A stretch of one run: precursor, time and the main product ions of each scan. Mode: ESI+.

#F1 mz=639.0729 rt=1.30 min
25-100% at m/z 388.891 408.987 504.975.
0-25% at m/z 313.934 318.850 332.873 334.865 352.871 368.889 371.877 378.947 386.901 388.984 389.893 466.946 468.940 484.971 487.959 503.976 505.962 505.985 506.993.

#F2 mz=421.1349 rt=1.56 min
25-100% at m/z 157.086 193.052 211.065 241.035 259.044 287.043 289.041 305.054 307.134 355.949 421.131.
0-25% at m/z 193.086 194.055 209.078 219.077 257.044 306.058 318.861 318.930 323.130 360.361 386.842.

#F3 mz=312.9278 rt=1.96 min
25-100% at m/z 258.899 276.909 293.152 294.923 295.917 312.928.
0-25% at m/z 140.037 179.066 196.130 197.086 240.891 261.096 277.975 283.179 288.925 290.901 292.959 294.162 300.903 302.889 303.895 306.948.

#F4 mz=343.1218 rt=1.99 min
25-100% at m/z 209.067 227.035 307.145.
0-25% at m/z 165.040 171.029 173.045 187.008 189.046 191.062 195.023 211.019 237.927 245.045 273.055 280.910 283.176 296.895 308.148 309.146 327.149 327.198 331.222.

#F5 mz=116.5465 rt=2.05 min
25-100% at m/z 114.045.
0-25% at m/z 99.082 106.041.

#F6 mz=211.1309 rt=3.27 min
25-100% at m/z 211.130.
0-25% at m/z 124.919 133.086 149.058 155.917 167.030 168.005 173.927 183.099 191.932 193.036 193.069 193.107 193.947 195.116 207.984.

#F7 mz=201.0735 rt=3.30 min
25-100% at m/z 201.073.
0-25% at m/z 94.980 155.108 177.989 181.988 183.055 184.973 192.995.

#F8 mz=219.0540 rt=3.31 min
25-100% at m/z 154.078 207.053 209.069 219.055.
0-25% at m/z 87.031 112.990 115.008 131.006 133.015 134.019 149.012 151.029 169.033 171.033 173.052 184.964 189.040 190.048 191.060 192.060 195.098 207.092.

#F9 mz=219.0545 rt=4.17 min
25-100% at m/z 189.040 191.058 209.066 219.056.
0-25% at m/z 101.056 112.998 115.022 133.016 147.030 149.010 151.029 155.005 158.086 173.044 176.930 184.991 191.037 204.119 207.059 217.105.

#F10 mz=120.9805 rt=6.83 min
25-100% at m/z 84.961 102.971.
0-25% at m/z 88.023 120.983.

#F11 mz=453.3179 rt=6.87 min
25-100% at m/z 453.319.
0-25% at m/z 157.088 195.016 198.915 266.165 273.248 289.898 290.862 305.855 308.825 362.825 366.141 381.339 388.963 392.204 395.832 405.212 428.253 450.810 451.306.

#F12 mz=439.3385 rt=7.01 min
25-100% at m/z 439.340.
0-25% at m/z 157.081 180.962 194.913 217.027 219.154 232.927 287.890 294.905 311.913 325.390 338.882 369.365 369.871 390.870 392.987 418.024 428.093 433.213 436.347 437.245.

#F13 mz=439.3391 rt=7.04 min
25-100% at m/z 439.343.
0-25% at m/z 172.978 247.869 259.951 262.299 277.988 279.078 283.887 292.867 294.891 320.882 326.379 357.826 376.823 382.040 388.247 418.872 421.713 426.164 426.350 437.241.

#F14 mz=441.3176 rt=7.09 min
25-100% at m/z 133.085 301.894 369.881 439.341.
0-25% at m/z 393.722 423.230.

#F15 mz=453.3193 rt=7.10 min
25-100% at m/z 453.320.
0-25% at m/z 217.141 307.857 313.127 322.218 325.239 330.861 336.820 351.880 362.869 370.795 376.053 405.210 415.274 416.355 417.252 420.399 428.841 429.346 451.004 451.315 451.358.

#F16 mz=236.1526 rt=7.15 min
25-100% at m/z 112.992 161.095 173.044 209.031 219.053 223.049.
0-25% at m/z 95.084 103.020 115.031 124.109 151.046 184.884 194.943 201.085 206.784 207.053 209.070 215.051 225.047.

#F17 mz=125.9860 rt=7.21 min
25-100% at m/z 84.957 102.968 107.975 114.041 120.981.

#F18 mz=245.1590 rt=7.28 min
25-100% at m/z 112.990 205.034 221.151 223.048 236.154 236.300 239.167 245.160.
0-25% at m/z 95.102 97.105 103.025 109.103 129.865 149.013 160.090 175.879 176.123 194.129 199.087 212.144 220.856 223.083.

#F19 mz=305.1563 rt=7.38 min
25-100% at m/z 305.158.
0-25% at m/z 169.072 205.037 223.050 237.072 242.756 246.080 285.279 300.207 303.161.

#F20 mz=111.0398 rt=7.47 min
25-100% at m/z 78.999 97.030 100.014.
0-25% at m/z 104.084.

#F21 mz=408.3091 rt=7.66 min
25-100% at m/z 124.040 236.164 250.179 266.173.
0-25% at m/z 109.014 113.007 122.054 150.093 194.113 206.142 206.167 221.171 222.184 237.172 238.163 248.163 251.176 357.234 362.307 388.971 406.255 406.761.

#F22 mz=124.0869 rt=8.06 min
25-100% at m/z 124.088.
0-25% at m/z 123.091 123.116 124.225.

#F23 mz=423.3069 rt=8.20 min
25-100% at m/z 421.329 423.309.
0-25% at m/z 166.990 176.003 177.115 197.084 205.007 259.085 261.035 338.865 342.199 348.898 360.858 361.221 376.914 377.229 395.228 396.235 421.082.

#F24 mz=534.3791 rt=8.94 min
25-100% at m/z 282.279 534.381.
0-25% at m/z 89.058 209.239 239.149 240.915 261.125 281.290 283.280 285.707 299.304 309.280 393.259 499.352 525.400.

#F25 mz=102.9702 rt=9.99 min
25-100% at m/z 84.960 102.971.
0-25% at m/z 79.020 88.023 97.028 98.031.

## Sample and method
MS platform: maXis
Preparation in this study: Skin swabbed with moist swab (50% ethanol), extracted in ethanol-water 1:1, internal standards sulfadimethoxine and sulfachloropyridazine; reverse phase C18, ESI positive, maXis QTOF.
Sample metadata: run type: standard; method: C18 reverse phase, ESI positive, maXis; extract: ethanol-water 1:1
Project: Shiseido skin samples
Tags: skin, beauty products
Repository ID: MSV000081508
